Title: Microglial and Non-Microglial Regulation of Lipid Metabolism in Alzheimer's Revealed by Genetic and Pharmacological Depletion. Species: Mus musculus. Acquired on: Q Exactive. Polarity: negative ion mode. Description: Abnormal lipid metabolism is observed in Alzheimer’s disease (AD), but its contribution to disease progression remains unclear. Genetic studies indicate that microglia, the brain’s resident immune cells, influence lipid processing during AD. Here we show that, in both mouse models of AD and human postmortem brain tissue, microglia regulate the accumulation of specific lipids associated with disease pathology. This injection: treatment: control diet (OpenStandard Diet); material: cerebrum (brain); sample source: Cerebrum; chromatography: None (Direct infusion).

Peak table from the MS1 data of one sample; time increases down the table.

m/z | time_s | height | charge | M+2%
594.960 | 66 | 1.8e4 | - | -
787.565 | 66 | 1.8e4 | - | -
964.865 | 66 | 1.7e4 | - | -
660.446 | 66 | 3.4e4 | - | -
748.985 | 66 | 2.8e4 | - | -
600.944 | 66 | 2.0e4 | - | -
846.557 | 66 | 2.0e4 | - | -
612.097 | 66 | 1.9e4 | - | -
659.446 | 67 | 1.5e4 | - | -
557.331 | 67 | 1.3e4 | - | -
754.938 | 69 | 1.9e4 | - | -
834.947 | 69 | 1.5e4 | - | -
663.423 | 70 | 2.3e4 | - | -
807.547 | 70 | 1.9e4 | - | -
863.430 | 70 | 1.8e4 | - | -
784.483 | 70 | 1.7e4 | - | -
618.404 | 70 | 1.7e4 | - | -
992.416 | 70 | 1.6e4 | - | -
595.231 | 70 | 1.5e4 | - | -
602.969 | 70 | 1.4e4 | - | -
871.947 | 70 | 1.2e4 | - | -
907.923 | 70 | 1.2e4 | - | -
634.959 | 70 | 1.2e4 | - | -
610.955 | 70 | 1.7e4 | - | -
818.581 | 70 | 1.3e4 | - | -
736.948 | 70 | 1.3e4 | - | -
730.529 | 70 | 1.2e4 | - | -
765.431 | 70 | 1.2e4 | - | -
674.941 | 70 | 1.1e4 | - | -
838.537 | 71 | 1.5e4 | - | -
842.587 | 72 | 1.2e4 | - | -
883.923 | 72 | 1.2e4 | - | -
629.489 | 72 | 1.2e4 | - | -
849.637 | 72 | 1.1e4 | - | -
717.938 | 73 | 3.4e4 | - | -
641.945 | 73 | 3.1e4 | - | -
691.943 | 73 | 2.6e4 | - | -
876.620 | 73 | 2.3e4 | - | -
806.526 | 73 | 1.8e4 | - | -
809.429 | 73 | 1.7e4 | - | -
927.933 | 73 | 1.6e4 | - | -
570.963 | 73 | 1.2e4 | - | -
895.333 | 73 | 1.2e4 | - | -
869.563 | 73 | 1.2e4 | - | -
819.531 | 73 | 1.1e4 | - | -
686.855 | 73 | 1.1e4 | - | -
839.503 | 73 | 1.0e4 | - | -
760.439 | 73 | 1.6e4 | - | -
896.978 | 73 | 1.5e4 | - | -
718.957 | 74 | 1.4e4 | - | -
552.972 | 74 | 9.8e3 | - | -
684.955 | 74 | 1.2e4 | - | -
724.429 | 75 | 1.6e4 | - | -
886.603 | 76 | 3.4e4 | - | -
602.316 | 76 | 3.2e4 | - | -
603.320 | 76 | 3.2e4 | - | -
905.617 | 76 | 2.9e4 | - | -
863.430 | 76 | 1.4e4 | - | -
780.515 | 76 | 3.8e4 | - | -
808.511 | 76 | 3.8e4 | - | -
724.985 | 76 | 3.7e4 | 2 | -
658.948 | 76 | 3.4e4 | - | -
737.993 | 76 | 3.4e4 | - | -
593.448 | 76 | 3.4e4 | - | -
727.507 | 76 | 3.3e4 | 2 | -
726.499 | 76 | 3.2e4 | - | -
773.491 | 76 | 3.2e4 | - | -
863.562 | 76 | 3.2e4 | - | -
805.518 | 76 | 3.1e4 | - | -
812.538 | 76 | 3.0e4 | - | -
769.500 | 76 | 3.0e4 | - | -
800.930 | 76 | 2.9e4 | - | -
976.420 | 76 | 2.6e4 | - | -
735.977 | 76 | 2.5e4 | - | -
669.455 | 76 | 2.4e4 | - | -
822.523 | 76 | 2.4e4 | 1 | -
747.977 | 76 | 2.3e4 | 2 | -
744.551 | 76 | 2.3e4 | - | -
720.857 | 76 | 2.3e4 | - | -
718.463 | 76 | 2.3e4 | - | -
956.920 | 76 | 2.2e4 | - | -
751.503 | 76 | 2.2e4 | - | -
760.985 | 76 | 2.1e4 | - | -
977.783 | 76 | 2.0e4 | - | -
857.466 | 76 | 2.0e4 | - | -
943.800 | 76 | 1.9e4 | - | -
713.993 | 76 | 1.9e4 | - | -
852.572 | 76 | 1.8e4 | - | -
577.453 | 76 | 1.7e4 | - | -
551.953 | 76 | 1.6e4 | - | -
893.534 | 76 | 1.6e4 | - | -
695.359 | 76 | 1.6e4 | - | -
801.544 | 76 | 1.4e4 | - | -
826.548 | 76 | 1.4e4 | - | -
738.958 | 76 | 1.4e4 | - | -
571.346 | 76 | 1.4e4 | - | -
843.528 | 76 | 1.3e4 | - | -
700.937 | 77 | 2.4e4 | - | -
833.927 | 77 | 1.8e4 | - | -
594.960 | 77 | 1.7e4 | - | -
575.954 | 77 | 1.5e4 | - | -
787.851 | 77 | 1.4e4 | - | -
883.923 | 77 | 1.3e4 | - | -
643.552 | 77 | 2.0e4 | - | -
850.927 | 77 | 2.0e4 | - | -
812.578 | 77 | 2.0e4 | - | -
781.531 | 77 | 1.8e4 | - | -
731.521 | 77 | 1.7e4 | - | -
974.916 | 77 | 1.7e4 | - | -
712.483 | 77 | 1.3e4 | - | -
641.474 | 77 | 1.1e4 | - | -
749.993 | 78 | 3.9e4 | 2 | -
739.001 | 78 | 3.8e4 | - | -
879.603 | 78 | 3.5e4 | - | -
761.993 | 78 | 3.5e4 | - | -
821.514 | 78 | 3.2e4 | - | -
592.404 | 78 | 3.2e4 | - | -
736.985 | 78 | 3.0e4 | 2 | -
809.515 | 78 | 2.7e4 | - | -
798.482 | 78 | 2.5e4 | - | -
650.941 | 78 | 2.4e4 | - | -
736.438 | 78 | 2.3e4 | - | -
640.289 | 78 | 2.1e4 | - | -
658.442 | 78 | 2.1e4 | - | -
723.977 | 78 | 2.1e4 | - | -
691.454 | 78 | 1.6e4 | - | -
695.411 | 78 | 1.5e4 | - | -
828.509 | 78 | 1.3e4 | - | -
594.238 | 78 | 1.5e4 | - | -
782.487 | 78 | 1.4e4 | - | -
618.404 | 78 | 1.3e4 | - | -
552.972 | 81 | 1.3e4 | - | -
886.938 | 81 | 1.1e4 | - | -
740.939 | 81 | 1.1e4 | - | -
619.398 | 81 | 9.7e3 | - | -
784.950 | 82 | 1.3e4 | - | -
602.969 | 82 | 1.3e4 | - | -
634.959 | 82 | 1.2e4 | - | -
652.966 | 83 | 1.0e4 | - | -
644.957 | 83 | 9.6e3 | - | -
684.955 | 84 | 1.7e4 | - | -
734.953 | 84 | 1.3e4 | - | -
620.959 | 84 | 9.3e3 | - | -
640.946 | 84 | 9.3e3 | - | -
749.530 | 85 | 3.1e4 | - | -
767.562 | 85 | 1.7e4 | - | -
797.529 | 85 | 1.6e4 | - | -
838.536 | 85 | 1.6e4 | - | -
844.531 | 85 | 1.6e4 | - | -
823.530 | 85 | 1.5e4 | - | -
784.483 | 85 | 1.5e4 | - | -
826.547 | 85 | 1.4e4 | - | -
571.346 | 85 | 1.3e4 | - | -
793.434 | 86 | 4.0e4 | - | -
736.483 | 86 | 3.7e4 | - | -
749.993 | 86 | 3.6e4 | - | -
880.509 | 86 | 3.5e4 | - | -
727.506 | 86 | 3.5e4 | 1 | -
806.543 | 86 | 3.5e4 | - | -
786.562 | 86 | 3.0e4 | - | -
724.985 | 86 | 2.9e4 | - | -
761.992 | 86 | 2.9e4 | - | -
808.511 | 86 | 2.9e4 | - | -
802.557 | 86 | 2.9e4 | - | -
776.556 | 86 | 2.6e4 | 1 | -
649.277 | 86 | 2.6e4 | - | -
700.937 | 86 | 2.5e4 | - | -
780.528 | 86 | 2.5e4 | - | -
580.278 | 86 | 2.5e4 | - | -
863.608 | 86 | 2.4e4 | - | -
726.499 | 86 | 2.4e4 | - | -
591.949 | 86 | 2.3e4 | - | -
552.191 | 86 | 2.2e4 | - | -
647.428 | 86 | 2.1e4 | - | -
750.933 | 86 | 2.1e4 | - | -
809.549 | 86 | 2.1e4 | - | -
577.439 | 86 | 2.1e4 | - | -
725.451 | 86 | 2.0e4 | - | -
723.476 | 86 | 2.0e4 | - | -
864.566 | 86 | 2.0e4 | - | -
720.952 | 86 | 1.8e4 | - | -
699.494 | 86 | 1.8e4 | - | -
650.401 | 86 | 1.6e4 | - | -
603.403 | 86 | 1.6e4 | - | -
927.933 | 86 | 1.5e4 | - | -
874.927 | 86 | 1.5e4 | - | -
846.636 | 86 | 1.5e4 | - | -
752.846 | 86 | 1.5e4 | - | -
883.923 | 86 | 1.4e4 | - | -
791.936 | 86 | 2.4e4 | - | -
748.483 | 86 | 2.4e4 | 2 | -
760.439 | 86 | 1.5e4 | - | -
842.587 | 86 | 1.4e4 | - | -
797.438 | 86 | 1.3e4 | - | -
594.238 | 86 | 1.3e4 | - | -
629.489 | 86 | 1.3e4 | - | -
840.931 | 86 | 1.2e4 | - | -
841.500 | 86 | 1.1e4 | - | -
920.941 | 86 | 1.0e4 | - | -
950.920 | 87 | 1.8e4 | - | -
